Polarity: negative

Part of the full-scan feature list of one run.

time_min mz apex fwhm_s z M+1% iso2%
0.72 792.788 9.8e1 4 1 53 62
0.72 1234.737 9.3e1 3 - - -
0.72 1103.781 8.8e1 2 1 106 -
0.72 975.821 8.6e1 4 - - -
0.72 1118.762 8.4e1 3 - - -
0.72 116.989 8.1e1 6 - - -
0.72 1220.752 7.0e1 3 - - -
0.72 1136.738 6.7e1 4 1 85 -
0.72 572.854 6.4e1 3 - - -
0.73 174.958 5.4e2 6 - - -
0.73 274.961 4.8e2 5 - - -
0.73 418.897 3.8e2 5 1 23 -
0.73 662.834 1.8e2 3 1 53 48
0.73 548.856 1.8e2 3 - - -
0.73 890.798 1.7e2 3 1 72 88
0.73 747.847 1.6e2 3 - - -
0.73 649.843 1.2e2 4 - - -
0.73 989.799 1.2e2 4 - - -
0.73 858.836 1.1e2 3 - - -
0.73 1005.778 1.1e2 3 - - -
0.73 862.831 9.7e1 3 - - -
0.73 650.843 8.1e1 3 - - -
0.73 1008.773 7.5e1 2 - - -
0.73 908.775 7.2e1 4 - - -
0.73 1020.757 7.1e1 3 - - -
0.73 1218.758 6.0e1 3 - - -
0.73 678.806 6.0e1 3 - - -
0.74 130.974 1.7e2 4 - - -
0.74 634.863 1.3e2 4 - - -
0.74 763.826 1.3e2 3 - - -
0.74 146.963 9.8e1 5 - - -
0.74 1004.777 9.4e1 3 - - -
0.74 907.769 6.4e1 3 - - -
0.75 275.965 1.3e2 4 - - -
0.76 158.978 1.0e3 6 1 21 24
0.77 242.942 1.0e3 3 1 20 -
0.77 326.904 8.8e2 3 - - -
0.77 410.865 7.4e2 2 - - -
0.77 328.906 3.0e2 2 - - -
0.78 548.768 9.9e2 3 - - -
0.78 632.728 8.3e2 3 - - -
0.78 716.689 7.6e2 3 - - -
0.78 800.651 7.2e2 3 - - -
0.78 802.652 4.8e2 2 - - -
0.78 884.612 4.7e2 3 - - -
0.78 550.765 4.7e2 4 - - -
0.78 634.728 4.4e2 3 - - -
0.78 718.690 4.3e2 3 - - -
0.78 968.573 3.7e2 2 - - -
0.78 466.807 3.2e2 5 - - -
0.78 1136.502 2.6e2 3 - - -
0.78 532.794 1.8e2 3 - - -
0.78 616.759 1.8e2 2 - - -
0.78 804.653 1.7e2 3 - - -
0.78 784.679 1.6e2 3 - - -
0.78 870.638 8.1e1 5 - - -
0.79 380.846 1.1e3 4 - - -
0.79 464.807 8.8e2 3 - - -
0.79 212.924 4.8e2 3 - - -
0.79 298.886 3.7e2 4 - - -
0.79 1054.539 3.0e2 3 - - -
0.79 130.962 2.8e2 3 - - -
0.79 112.988 2.4e2 4 - - -
0.79 280.914 1.7e2 3 - - -
0.79 1139.504 9.6e1 3 - - -
0.79 1342.397 9.2e1 3 - - -
0.79 806.608 1.2e3 2 - - -
0.79 638.685 7.1e2 2 - - -
0.79 892.572 6.8e2 2 - - -
0.79 554.725 6.2e2 3 - - -
0.79 974.534 5.2e2 2 - - -
0.79 382.847 3.8e2 4 - - -
0.79 790.634 2.2e2 2 - - -
0.79 1312.385 2.1e2 2 - - -
0.80 128.960 2.6e3 4 - - -
0.80 302.842 7.8e2 3 - - -
0.80 470.764 7.0e2 2 - - -
0.80 386.805 6.4e2 2 - - -
0.80 218.880 5.1e2 2 - - -
0.80 880.562 1.0e2 4 - - -
0.80 1132.457 7.6e1 2 - - -
0.81 257.070 2.4e2 2 - - -
0.81 424.995 1.0e2 3 - - -
0.82 173.106 4.7e2 3 - - -
0.82 131.085 1.6e2 5 - - -
0.83 104.036 8.3e2 2 - - -
0.83 131.048 6.9e2 2 - - -
0.84 145.061 1.3e3 2 - - -
0.84 127.053 2.7e2 2 - - -
0.84 333.064 2.6e2 4 - - -
0.85 162.941 1.9e3 2 - - -
0.85 208.061 2.5e2 2 - - -
0.85 639.683 2.0e2 2 - - -
0.86 259.025 1.1e2 8 - - -
0.87 107.996 8.1e1 5 - - -
0.88 603.005 1.6e2 6 1 24 -
0.88 353.092 1.5e2 3 - - -
0.88 165.043 6.9e1 4 - - -
0.91 316.744 3.3e2 7 - - -
0.91 318.743 1.6e2 6 - - -
0.91 126.909 8.1e1 5 - - -
0.92 700.977 6.2e1 5 - - -
0.93 606.080 1.7e2 4 - - -
0.93 463.036 7.0e1 4 - - -
0.94 439.082 2.0e3 3 1 18 -
0.94 232.892 1.8e2 5 - - -
0.94 920.106 1.7e2 4 - - -
0.94 955.075 1.5e2 3 - - -
0.94 535.040 7.2e1 12 - - -
0.94 135.925 6.7e1 2 - - -
0.95 341.110 9.3e2 3 1 19 -
0.95 175.026 8.0e2 4 - - -
0.95 404.107 7.6e2 3 - - -
0.95 565.049 6.7e2 16 - - -
0.95 1161.272 5.7e2 3 1 46 27
0.95 377.088 5.7e2 2 - - -
0.95 819.150 4.1e2 2 1 39 -
0.95 337.082 3.9e2 4 - - -
0.95 566.155 3.8e2 2 - - -
0.95 209.068 3.1e2 3 - - -
0.95 575.009 2.5e2 3 - - -
0.95 917.131 2.4e2 2 - - -
0.95 379.087 2.2e2 2 - - -
0.95 422.030 1.7e2 2 - - -
0.95 1297.200 1.7e2 2 - - -
0.95 179.058 1.5e2 3 - - -
0.95 955.084 1.5e2 5 - - -
0.95 1123.323 1.3e2 2 - - -
0.95 224.073 1.2e2 2 - - -
0.95 945.128 1.1e2 3 - - -
0.95 503.168 9.2e1 3 - - -
0.95 539.140 8.5e1 3 - - -
0.95 310.955 8.4e1 3 - - -
0.95 491.992 7.1e1 2 - - -
0.95 378.007 6.9e1 2 - - -
0.96 337.081 3.5e2 3 - - -
0.96 115.005 3.5e2 4 - - -
0.96 437.051 3.2e2 3 - - -
0.96 438.040 3.2e2 3 - - -
0.96 540.053 2.6e2 3 - - -
0.96 643.171 1.6e2 3 - - -
0.96 113.035 8.8e1 2 - - -
0.96 176.033 7.7e1 3 - - -
0.96 741.135 6.4e1 2 - - -
1.00 133.015 1.6e2 10 1 7 -
1.00 566.054 1.3e2 7 - - -
1.01 133.017 1.8e2 10 1 6 -
1.02 232.887 9.2e1 5 - - -
1.19 359.994 6.3e1 5 - - -
1.21 344.037 9.7e1 6 - - -
1.23 143.001 6.1e1 14 - - -
1.35 337.081 2.7e2 5 - - -
1.45 344.036 2.3e2 10 - - -
1.45 359.999 2.4e2 9 - - -
1.45 143.050 1.1e2 6 1 9 -
1.45 637.118 1.0e2 4 - - -
1.45 669.076 6.5e1 8 - - -
1.45 705.038 6.4e1 7 - - -
1.45 360.997 5.9e1 8 - - -
1.46 666.074 3.6e2 6 1 64 28
1.46 272.091 3.2e2 8 1 18 -
1.46 254.082 1.9e2 8 - - -
1.46 307.083 1.8e2 8 - - -
1.46 288.069 1.2e2 7 - - -
1.46 210.092 1.1e2 8 - - -
1.46 308.081 9.9e1 4 - - -
1.46 338.071 7.9e1 8 - - -
1.47 306.076 1.1e3 6 - - -
1.47 358.992 2.8e2 9 - - -
1.47 651.118 1.3e2 5 1 26 -
1.47 143.047 9.7e1 8 1 10 -
1.47 637.125 9.4e1 5 - - -
1.47 330.038 6.3e1 5 - - -
1.49 128.037 1.1e2 8 - - -
1.49 179.049 7.8e1 8 - - -
1.52 540.056 3.1e2 6 - - -
1.62 436.042 1.1e3 8 1 20 20
1.76 913.275 6.8e1 4 1 40 -
1.84 330.122 1.1e2 3 1 18 -
1.87 763.216 3.1e2 3 1 32 -
1.87 765.226 9.8e1 3 - - -
1.89 611.147 9.1e2 4 1 28 16
1.89 665.067 1.1e2 5 1 34 -
1.90 513.149 1.9e2 5 1 15 -
1.90 664.068 9.6e1 4 - - -
1.92 404.074 7.6e1 4 - - -
1.97 645.191 1.5e2 4 1 32 -
1.97 515.166 1.2e2 5 - - -
1.98 763.219 3.1e2 3 - - -
2.00 450.059 6.3e2 3 - - -
2.01 647.202 1.8e2 5 1 28 -
2.01 452.059 1.0e2 4 - - -
2.05 685.187 9.8e1 3 - - -
2.10 645.192 1.2e2 4 1 31 -
2.31 536.117 1.0e2 5 - - -
2.32 536.111 1.2e2 3 - - -
2.38 418.086 2.9e2 3 1 19 -
2.39 464.076 2.4e2 3 - - -
2.41 224.059 1.7e2 4 - - -
2.43 208.065 1.0e2 3 - - -
2.46 303.075 2.7e2 3 - - -
2.46 404.070 1.0e2 3 - - -
2.47 401.990 8.3e1 3 - - -
2.56 164.074 6.0e1 2 - - -
2.59 408.032 9.9e2 3 - - -
2.59 407.038 9.0e2 3 - - -
2.59 422.027 5.2e2 4 - - -
2.59 463.049 3.2e2 3 1 21 15
2.59 410.030 9.2e1 4 - - -
2.60 477.026 1.4e2 4 - - -
2.60 424.030 9.8e1 4 - - -
2.66 413.991 1.1e2 5 - - -
2.67 316.079 3.2e2 3 - - -
2.67 685.072 7.5e1 3 1 42 -
2.67 317.077 6.4e1 5 - - -
2.67 459.997 6.1e1 2 - - -
2.68 315.069 1.1e3 3 - - -
2.68 322.095 1.0e2 3 - - -
2.86 436.044 8.0e1 2 - - -
2.87 478.089 1.1e3 3 1 22 21
2.88 353.102 9.4e1 3 - - -
2.94 432.102 1.3e2 4 - - -
2.97 727.194 2.7e2 2 - - -
3.10 896.013 4.1e2 5 - - -
3.10 898.019 1.0e2 4 - - -
3.10 248.850 9.7e1 5 - - -
3.10 890.020 7.4e1 4 - - -
3.10 423.781 6.6e1 3 - - -
3.11 422.039 3.9e3 4 - - -
3.11 761.145 5.6e2 3 1 31 27
3.11 423.054 3.9e2 6 - - -
3.11 424.041 2.2e2 7 - - -
3.11 814.058 1.6e2 4 1 31 -
3.11 421.778 1.5e2 5 - - -
3.11 1264.164 1.1e2 3 - - -
3.11 1300.120 7.7e1 4 - - -
3.11 1707.165 7.1e1 3 - - -
3.11 195.034 6.9e1 4 - - -
3.12 841.100 3.6e3 3 1 30 33
3.12 420.517 3.5e3 2 1 17 -
3.12 420.681 3.5e3 2 - - -
3.12 500.005 2.7e3 3 1 18 21
3.12 420.349 2.2e3 4 1 33 18
3.12 1315.073 1.2e3 3 1 118 90
3.12 420.951 7.4e2 4 - - -
3.12 921.059 5.8e2 3 1 33 -
3.12 421.943 5.1e2 3 1 16 -
3.12 863.083 3.9e2 5 1 36 -
3.12 178.039 2.9e2 3 - - -
3.12 259.016 2.7e2 5 - - -
3.12 419.646 2.5e2 4 - - -
3.12 421.664 2.2e2 2 - - -
3.12 1286.116 2.1e2 4 1 54 65
3.12 422.656 2.1e2 2 - - -
3.12 452.029 1.7e2 4 - - -
3.12 886.159 1.5e2 3 - - -
3.12 274.994 1.5e2 4 - - -
3.12 421.773 1.4e2 5 - - -
3.12 422.771 1.2e2 4 - - -
3.12 991.988 1.2e2 4 - - -
3.12 1738.138 9.3e1 3 - - -
3.12 422.540 9.2e1 3 - - -
3.12 1313.080 8.9e1 3 1 121 -
3.12 372.050 8.0e1 4 - - -
3.12 320.966 7.9e1 3 - - -
3.12 388.038 7.1e1 4 - - -
3.12 518.009 7.1e1 5 - - -
3.12 257.997 7.0e1 4 - - -
3.12 423.353 6.7e1 3 - - -
3.12 1164.186 6.5e1 3 - - -
3.12 1284.119 6.1e1 3 - - -
3.13 894.013 1.2e3 5 1 34 -
3.13 865.067 4.1e2 5 1 34 29
3.13 879.056 2.2e2 5 1 36 50
3.13 290.988 1.4e2 5 - - -
3.13 241.007 1.1e2 3 - - -
3.14 897.018 2.1e2 5 - - -
3.15 518.969 3.2e2 4 - - -
3.15 519.964 8.3e1 4 - - -
3.15 490.977 7.6e1 5 1 21 -
3.16 436.045 8.2e2 8 - - -
3.16 437.055 1.7e2 8 - - -
3.16 438.046 1.4e2 9 1 18 -
3.17 323.139 1.9e2 3 - - -
3.22 161.083 1.4e2 3 - - -
3.24 137.014 6.0e1 5 - - -
3.31 551.177 2.3e2 3 1 22 -
3.34 436.044 2.0e2 5 - - -
3.39 591.022 2.2e2 2 - - -
3.40 493.105 1.5e3 3 - - -
3.40 494.106 1.3e3 3 1 24 -
3.40 993.079 1.7e2 2 1 52 -
3.41 545.977 2.5e2 5 - - -
3.41 942.164 1.1e2 3 - - -
3.41 428.105 1.1e2 3 - - -
3.41 545.027 6.7e1 4 - - -
3.42 448.049 3.0e3 3 - - -
3.42 447.556 1.5e3 2 - - -
3.42 447.694 1.4e3 2 - - -
3.42 447.371 9.9e2 2 - - -
3.42 948.028 5.7e2 3 1 36 30
3.42 815.159 5.6e2 3 1 46 23
3.42 895.116 4.3e2 3 1 42 32
3.42 450.056 4.2e2 5 - - -
3.42 479.049 3.7e2 4 1 23 20
3.42 917.098 2.3e2 3 1 45 -
3.42 527.017 2.3e2 4 - - -
3.42 463.054 1.9e2 4 - - -
3.42 919.080 1.8e2 4 - - -
3.42 388.077 1.3e2 3 - - -
3.42 1398.101 1.1e2 2 1 88 -
3.42 1396.101 1.1e2 2 - - -
3.42 445.044 9.1e1 5 - - -
3.42 259.017 8.4e1 2 - - -
3.42 576.111 8.4e1 3 - - -
3.42 290.988 7.4e1 3 - - -
3.42 1047.011 6.8e1 3 - - -
3.42 477.031 6.6e1 4 - - -
3.42 448.393 9.3e1 3 - - -
3.42 597.940 6.8e1 3 1 44 -
3.42 421.047 6.0e1 5 - - -
3.44 451.054 3.1e2 7 1 23 17
3.44 552.089 6.6e1 3 - - -
3.45 223.063 4.0e2 4 - - -
3.45 385.116 1.5e2 3 - - -
3.45 224.071 6.0e1 4 - - -
3.48 901.263 9.3e1 3 - - -
3.53 388.075 1.2e2 3 - - -
3.56 446.120 1.5e2 3 - - -
3.56 755.203 1.1e2 4 1 39 -
3.57 755.214 1.3e2 4 1 32 -
3.70 247.064 7.6e1 3 - - -
3.71 508.100 1.6e2 3 - - -
3.73 351.122 9.1e1 4 - - -
3.75 771.199 7.2e2 3 1 41 11
3.75 838.132 1.9e2 3 - - -
3.75 1133.315 1.0e2 3 - - -
3.75 223.067 7.1e1 4 - - -
3.75 837.182 6.9e1 3 - - -
3.75 739.208 3.1e3 3 1 37 10
3.75 802.203 6.4e1 3 - - -
3.76 1085.299 1.4e2 2 - - -
3.81 435.071 1.4e3 4 - - -
3.81 436.061 1.3e3 4 1 20 11
3.81 434.563 1.1e2 3 - - -
3.81 450.057 9.9e2 4 1 21 19
3.81 869.131 7.0e1 2 - - -
3.82 422.060 6.8e2 3 1 19 -
3.84 295.087 9.6e1 4 - - -
3.84 861.138 6.2e1 3 - - -
3.85 386.117 1.5e3 4 - - -
3.85 205.048 1.3e3 3 - - -
3.85 223.061 1.1e3 3 - - -
3.85 824.147 9.2e2 3 1 50 16
3.85 1210.279 5.5e2 3 - - -
3.85 871.162 5.1e2 3 1 43 -
3.85 531.044 3.5e2 5 1 27 -
3.85 190.028 3.3e2 4 - - -
3.85 206.058 2.5e2 4 - - -
3.85 265.076 2.3e2 3 1 16 -
3.85 870.165 2.1e2 3 - - -
3.85 1212.289 2.0e2 2 1 54 -
3.85 164.050 2.0e2 4 - - -
3.85 325.096 2.0e2 3 - - -
3.85 224.069 1.9e2 3 1 20 -
3.85 385.589 1.5e2 2 - - -
3.85 769.225 1.4e2 4 1 43 -
3.85 501.088 1.3e2 3 - - -
3.85 248.070 1.2e2 3 - - -
3.85 772.231 9.9e1 3 - - -
3.85 526.042 8.5e1 3 1 41 -
3.85 607.170 7.6e1 3 - - -
3.85 841.189 6.6e1 3 - - -
3.86 247.063 6.0e2 4 - - -
3.86 530.040 5.7e2 4 - - -
3.86 387.126 3.4e2 4 - - -
3.86 551.178 2.5e2 4 - - -
3.88 468.156 1.4e2 3 - - -
3.88 593.146 1.3e2 3 - - -
3.89 431.192 1.4e2 3 1 25 -
3.89 477.192 6.2e1 3 - - -
3.90 232.077 2.4e2 4 - - -
3.90 755.206 1.1e2 3 - - -
3.91 231.063 1.1e3 3 - - -
3.94 479.064 1.4e3 3 1 19 34
3.94 509.055 4.0e2 4 1 18 22
3.94 575.983 2.9e2 3 1 28 -
3.94 493.064 2.0e2 5 - - -
3.94 875.170 1.3e2 3 - - -
3.94 955.130 1.1e2 2 - - -
3.94 1008.045 1.1e2 2 - - -
3.94 525.052 1.0e2 4 1 26 -
3.95 478.063 1.7e3 4 - - -
3.95 506.123 9.2e1 3 - - -
3.95 861.176 7.5e1 4 - - -
3.96 483.060 7.9e1 3 - - -
3.97 389.125 1.6e2 4 - - -
3.97 551.177 1.1e2 3 - - -
3.98 223.063 2.7e2 4 1 11 -
3.98 1233.268 9.3e1 3 1 49 -
